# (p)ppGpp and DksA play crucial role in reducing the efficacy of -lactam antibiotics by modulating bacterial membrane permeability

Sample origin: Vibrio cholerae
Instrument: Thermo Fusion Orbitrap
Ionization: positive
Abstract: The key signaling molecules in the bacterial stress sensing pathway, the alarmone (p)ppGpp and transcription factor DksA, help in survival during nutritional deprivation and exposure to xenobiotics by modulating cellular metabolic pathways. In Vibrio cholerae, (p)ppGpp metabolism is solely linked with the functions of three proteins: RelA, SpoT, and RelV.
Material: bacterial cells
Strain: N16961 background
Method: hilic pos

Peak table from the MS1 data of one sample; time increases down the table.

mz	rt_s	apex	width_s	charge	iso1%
352.3211	1179	2.1e4	11	-	-
360.1806	1179	2.1e4	9	-	-
318.2065	1179	2.0e4	7	-	-
364.3422	1179	1.8e4	14	-	-
507.2280	1179	1.6e4	14	-	-
399.3581	1179	1.6e4	7	-	-
335.0141	1179	1.5e4	7	-	-
300.2898	1179	1.5e4	12	-	-
306.3003	1179	1.4e4	71	-	-
404.9555	1179	1.4e4	9	-	-
298.0575	1179	1.4e4	7	-	-
237.1962	1179	1.3e4	16	-	-
458.3841	1179	1.2e4	11	-	-
272.2584	1179	1.2e4	12	-	-
356.3160	1179	1.1e4	12	-	-
313.1435	1179	1.1e4	9	-	-
269.0270	1179	1.0e4	7	-	-
310.3104	1179	1.0e4	7	-	-
303.2894	1179	8.7e3	11	-	-
124.0870	1179	6.2e3	96	-	-
356.3524	1181	7.6e4	12	1	23
338.3418	1181	7.2e4	14	1	23
251.9811	1181	6.4e4	14	-	-
384.3473	1181	5.4e4	14	1	27
394.3083	1181	4.4e4	12	1	25
253.9795	1181	3.0e4	14	-	-
422.3032	1181	2.6e4	16	1	28
442.4004	1181	2.0e4	16	-	-
191.1040	1181	1.9e4	41	-	-
402.9556	1181	1.8e4	12	-	-
701.0053	1181	1.4e4	11	-	-
699.0065	1181	1.3e4	7	-	-
425.3050	1181	1.1e4	11	-	-
336.3261	1181	9.5e3	9	-	-
320.3160	1181	9.1e3	23	-	-
354.3367	1181	8.1e3	12	-	-
284.2949	1181	8.0e3	156	-	-
412.3898	1181	7.5e3	16	-	-
134.0714	1181	6.3e3	41	-	-
367.2381	1183	5.8e4	11	1	25
429.2403	1183	4.3e4	12	1	32
125.1074	1183	4.0e4	20	-	-
409.2716	1183	4.0e4	12	1	22
388.3422	1183	3.7e4	14	1	25
414.4055	1183	3.2e4	14	1	24
150.1125	1183	2.5e4	144	-	-
98.0714	1183	1.4e4	60	-	-
449.3375	1183	1.2e4	14	-	-
457.2716	1183	1.0e4	20	-	-
641.4447	1183	6.5e3	7	-	-
323.2987	1183	6.2e3	16	-	-
174.1601	1185	2.3e4	151	-	-
269.0995	1185	1.4e4	12	-	-
399.3470	1185	1.4e4	11	-	-
384.7723	1185	1.1e4	11	-	-
235.1230	1185	9.0e3	11	-	-
353.2224	1186	5.0e4	14	1	26
427.3784	1186	1.7e4	23	-	-
176.0932	1186	1.6e4	46	-	-
444.4049	1186	1.3e4	30	-	-
170.1540	1186	1.2e4	25	-	-
224.1070	1186	9.4e3	9	-	-
97.0762	1186	8.6e3	41	-	-
465.3341	1186	7.6e3	12	-	-
546.6533	1186	6.1e3	99	-	-
531.4079	1188	3.3e4	16	1	39
168.8622	1188	1.8e4	193	-	-
569.3637	1188	1.5e4	14	-	-
447.3471	1188	1.3e4	14	-	-
122.0965	1188	1.2e4	32	-	-
222.1125	1188	7.3e3	23	-	-
72.0809	1188	6.2e3	25	-	-
483.2906	1190	1.0e4	23	-	-
181.1699	1192	7.9e4	18	1	13
462.3612	1192	1.8e4	21	-	-
268.1041	1192	1.1e4	35	-	-
536.6036	1192	7.2e3	57	-	-
562.6273	1192	6.7e3	73	-	-
169.0760	1193	1.0e4	18	-	-
721.5068	1195	7.2e4	23	1	44
237.2325	1195	2.0e4	12	-	-
573.4661	1195	1.9e4	21	-	-
223.2169	1195	1.9e4	14	-	-
276.8316	1195	7.5e3	69	-	-
663.4537	1197	8.5e4	20	1	48
195.1856	1197	7.8e4	12	1	13
515.4130	1197	4.2e4	21	1	38
288.2897	1197	2.9e4	21	1	21
209.2012	1197	2.0e4	14	-	-
111.0918	1197	1.4e4	55	-	-
199.1917	1197	8.9e3	94	-	-
308.7720	1197	8.1e3	66	-	-
708.5118	1197	6.4e3	12	-	-
558.5854	1197	6.0e3	16	-	-
327.7725	1197	5.5e3	14	-	-
139.1230	1199	3.8e4	28	-	-
701.4097	1199	2.8e4	21	1	55
228.8179	1199	1.6e4	119	-	-
167.1543	1200	2.4e4	23	-	-
153.1387	1200	2.2e4	27	-	-
274.2741	1200	2.0e4	16	-	-
320.7222	1200	1.4e4	85	-	-
560.4714	1200	7.8e3	21	-	-
538.1626	1200	6.7e3	64	-	-
574.4696	1200	6.3e3	14	-	-
612.1820	1200	5.9e3	14	-	-
113.0710	1200	5.6e3	18	-	-
136.0758	1200	5.5e3	14	-	-
483.0759	1200	5.4e3	20	-	-
94.9297	1202	8.4e4	850	-	-
537.3949	1202	1.0e4	21	-	-
408.7229	1202	8.0e3	62	-	-
388.7201	1202	6.9e3	57	-	-
434.7466	1202	6.7e3	12	-	-
236.8313	1202	6.2e3	16	-	-
448.6186	1202	5.8e3	23	-	-
450.7206	1202	5.6e3	39	-	-
226.8208	1204	2.2e4	122	-	-
402.6680	1204	9.0e3	96	-	-
460.6264	1204	8.3e3	83	-	-
588.6514	1204	5.6e3	18	-	-
684.2031	1206	2.8e4	32	1	50
378.6811	1206	9.8e3	94	-	-
600.5200	1206	8.7e3	30	-	-
364.7331	1206	8.4e3	91	-	-
368.7224	1206	7.6e3	98	-	-
410.7204	1206	7.6e3	64	-	-
436.6473	1206	7.6e3	39	-	-
366.7251	1206	7.5e3	69	-	-
394.6549	1206	6.7e3	41	-	-
286.7846	1206	6.0e3	55	-	-
242.7948	1208	3.3e4	170	-	-
316.7274	1208	2.2e4	112	-	-
760.2193	1208	1.3e4	39	-	-
372.7462	1208	6.7e3	57	-	-
500.6271	1208	5.5e3	51	-	-
202.1802	1209	3.7e4	51	1	13
628.5512	1209	1.0e4	28	-	-
426.6943	1209	8.8e3	83	-	-
328.7355	1209	8.1e3	76	-	-
380.7070	1209	6.9e3	23	-	-
649.4809	1209	5.7e3	11	-	-
274.8266	1209	5.7e3	46	-	-
163.1230	1211	1.5e4	23	-	-
276.2535	1211	8.8e3	83	-	-
269.8137	1211	7.5e3	99	-	-
532.5617	1211	6.9e3	87	-	-
360.7092	1211	6.8e3	78	-	-
221.1107	1213	2.8e4	11	-	-
758.2218	1213	2.8e4	37	1	62
244.7920	1213	2.5e4	176	-	-
300.7534	1213	2.0e4	107	-	-
382.6989	1213	1.3e4	83	-	-
352.7619	1213	6.9e3	66	-	-
318.7247	1215	2.8e4	103	-	-
304.2999	1215	1.1e4	30	-	-
424.6967	1215	9.7e3	46	-	-
366.7307	1215	7.5e3	78	-	-
312.7615	1215	5.5e3	37	-	-
834.2392	1216	7.5e3	27	-	-
657.5858	1216	7.5e3	12	-	-
334.7903	1216	7.2e3	60	-	-
345.7440	1216	6.0e3	55	-	-
656.5826	1218	9.2e3	39	-	-
152.8883	1218	8.5e3	117	-	-
302.7507	1220	2.3e4	92	-	-
326.7379	1220	1.6e4	128	-	-
96.9279	1220	1.4e4	836	-	-
246.7897	1220	9.3e3	110	-	-
286.7766	1220	8.5e3	137	-	-
550.5331	1220	6.1e3	20	-	-
374.6860	1222	1.3e4	101	-	-
484.6530	1222	6.5e3	64	-	-
219.1744	1222	6.2e3	25	-	-
520.6296	1222	6.0e3	50	-	-
257.2476	1222	5.8e3	55	-	-
136.0758	1222	5.6e3	12	-	-
258.2791	1224	2.7e4	11	-	-
324.7405	1224	2.2e4	101	-	-
144.1383	1224	1.7e4	60	-	-
832.2405	1224	1.2e4	35	1	75
458.6289	1224	1.0e4	101	-	-
244.2636	1224	7.9e3	18	-	-
540.4471	1224	6.3e3	34	-	-
398.6731	1225	1.3e4	98	-	-
304.7481	1225	9.8e3	99	-	-
380.7070	1225	6.8e3	30	-	-
361.9814	1225	6.1e3	14	-	-
400.6705	1227	1.7e4	85	-	-
392.6579	1227	1.2e4	60	-	-
323.2987	1227	7.4e3	103	-	-
510.5800	1227	6.0e3	80	-	-
558.5855	1229	6.0e3	27	-	-
236.8316	1229	5.5e3	32	-	-
376.6837	1231	1.5e4	85	-	-
456.6317	1231	6.3e3	25	-	-
86.0602	1231	5.9e3	85	-	-
343.7464	1232	5.8e3	80	-	-
334.1121	1234	2.2e4	12	-	-
268.2384	1234	1.8e4	12	-	-
474.6030	1234	8.8e3	85	-	-
227.2118	1236	7.6e3	14	-	-
684.6136	1236	6.8e3	53	-	-
254.2227	1238	3.0e4	16	-	-
247.1805	1238	1.8e4	18	-	-
390.6599	1238	1.0e4	110	-	-
534.5590	1240	6.4e3	59	-	-
237.1962	1240	6.2e3	18	-	-
658.5097	1241	6.0e3	43	-	-
213.1961	1243	1.5e4	20	-	-
240.2071	1245	2.8e4	20	-	-
209.2013	1245	8.0e3	11	-	-
473.2649	1247	2.1e4	9	-	-
357.2404	1247	5.6e3	16	-	-
453.1677	1248	1.1e4	11	-	-
157.1700	1248	5.8e3	14	-	-
130.0863	1248	5.5e3	73	-	-
114.0663	1252	6.5e3	14	-	-
226.1914	1254	5.4e4	27	1	14
450.6104	1254	6.2e3	16	-	-
207.1591	1254	6.1e3	37	-	-
228.8130	1254	6.0e3	51	-	-
680.3976	1254	5.6e3	34	-	-
182.1904	1256	1.5e4	20	-	-
212.1183	1256	1.2e4	21	-	-
185.1649	1257	2.4e4	23	-	-
706.3533	1257	6.1e3	18	-	-
206.1540	1259	9.9e3	35	-	-
190.8232	1259	7.2e3	62	-	-
703.4216	1261	6.3e3	39	-	-
390.7289	1263	6.7e3	64	-	-
125.0710	1263	5.8e3	12	-	-
115.1231	1263	5.6e3	16	-	-
200.1839	1264	6.6e3	105	-	-
221.1384	1266	7.7e3	85	-	-
717.3986	1266	5.9e3	28	-	-
113.0710	1266	5.6e3	12	-	-
212.1758	1268	2.2e4	51	-	-
631.4868	1268	6.2e3	57	-	-
232.1445	1268	5.8e3	12	-	-
583.5102	1268	5.6e3	30	-	-
198.1601	1270	6.9e3	85	-	-
316.7964	1270	5.9e3	27	-	-
155.1543	1271	9.9e3	30	-	-
246.1601	1271	7.9e3	34	-	-
192.1747	1271	7.4e3	71	-	-
137.1074	1271	6.9e3	165	-	-
976.1274	1271	6.7e3	23	-	-
864.5281	1271	6.5e3	16	-	-
306.3004	1271	5.9e3	55	-	-
705.4192	1271	5.5e3	20	-	-
184.1808	1273	5.9e3	51	-	-
267.1721	1273	5.8e3	16	-	-
101.0962	1273	5.7e3	94	-	-
122.0965	1273	5.5e3	23	-	-
157.1336	1273	5.4e3	53	-	-
192.1383	1275	1.9e4	43	-	-
659.4400	1275	7.0e3	103	-	-
308.2333	1275	5.5e3	12	-	-
388.7314	1277	6.4e3	144	-	-
232.1445	1279	7.0e3	20	-	-
464.6614	1279	6.7e3	90	-	-
674.4062	1280	7.6e3	108	-	-
372.7576	1284	6.5e3	12	-	-
698.3686	1284	5.9e3	11	-	-
98.0602	1286	6.5e3	83	-	-
178.1227	1287	5.3e4	51	1	10
663.4351	1287	7.6e3	112	-	-
557.5541	1287	6.3e3	41	-	-
971.1723	1287	5.6e3	12	-	-
473.2648	1289	2.1e4	14	-	-
721.3933	1293	7.8e3	115	-	-
125.0710	1295	6.4e3	27	-	-
112.0506	1295	6.3e3	53	-	-
86.0966	1295	5.8e3	28	-	-
101.1075	1296	1.1e4	30	-	-
629.4896	1296	6.5e3	94	-	-
329.7645	1296	6.5e3	122	-	-
627.4924	1296	5.9e3	41	-	-
703.4219	1296	5.8e3	27	-	-
304.3000	1296	5.6e3	18	-	-
614.4843	1296	5.5e3	16	-	-
532.5325	1300	6.5e3	71	-	-
567.5364	1300	6.3e3	89	-	-
926.3554	1300	5.6e3	12	-	-
329.1726	1300	5.4e3	34	-	-
218.1540	1302	6.4e3	30	-	-
248.1857	1302	5.6e3	14	-	-
309.2466	1305	7.0e3	176	-	-
207.1591	1305	5.6e3	37	-	-
184.1445	1307	5.0e4	128	-	-
143.1180	1309	8.6e4	122	1	8
953.2011	1309	5.5e3	27	-	-
185.1478	1312	5.9e3	66	-	-
390.7288	1312	5.9e3	44	-	-
221.1384	1314	6.1e3	48	-	-
269.2112	1314	6.0e3	57	-	-
178.1339	1316	1.4e4	34	-	-
289.2375	1318	6.2e3	35	-	-
342.6831	1319	8.2e3	128	-	-
228.8130	1319	5.9e3	39	-	-
84.0445	1319	5.5e3	50	-	-
407.6919	1319	5.4e3	71	-	-
550.5039	1319	5.4e3	20	-	-
357.2403	1321	5.7e3	12	-	-
403.6971	1321	5.4e3	51	-	-
230.8101	1323	5.7e3	101	-	-
123.9408	1325	5.5e3	39	-	-
381.2174	1326	6.2e3	85	-	-
770.3039	1326	6.0e3	25	-	-
629.4896	1326	5.7e3	39	-	-
425.6632	1328	6.8e3	131	-	-
946.2484	1330	5.9e3	55	-	-
86.0602	1330	5.7e3	23	-	-
128.1435	1332	2.2e4	32	-	-
394.3468	1334	5.9e3	27	-	-
226.1590	1334	5.8e3	14	-	-
512.5641	1334	5.6e3	48	-	-
768.3069	1335	7.8e3	115	-	-
320.7222	1335	6.0e3	16	-	-
909.3447	1339	5.8e3	62	-	-
869.4835	1341	7.2e3	89	-	-
273.1672	1341	6.0e3	23	-	-
759.2225	1342	6.1e3	51	-	-
357.2402	1344	6.0e3	23	-	-
438.6312	1346	5.6e3	18	-	-
207.1591	1348	7.3e3	50	-	-
292.8758	1348	6.1e3	25	-	-
84.0445	1350	5.9e3	28	-	-
136.0758	1351	6.0e3	130	-	-
367.7048	1353	5.6e3	135	-	-
894.4070	1357	6.0e3	23	-	-
511.1941	1357	5.8e3	23	-	-
394.3469	1358	6.3e3	20	-	-
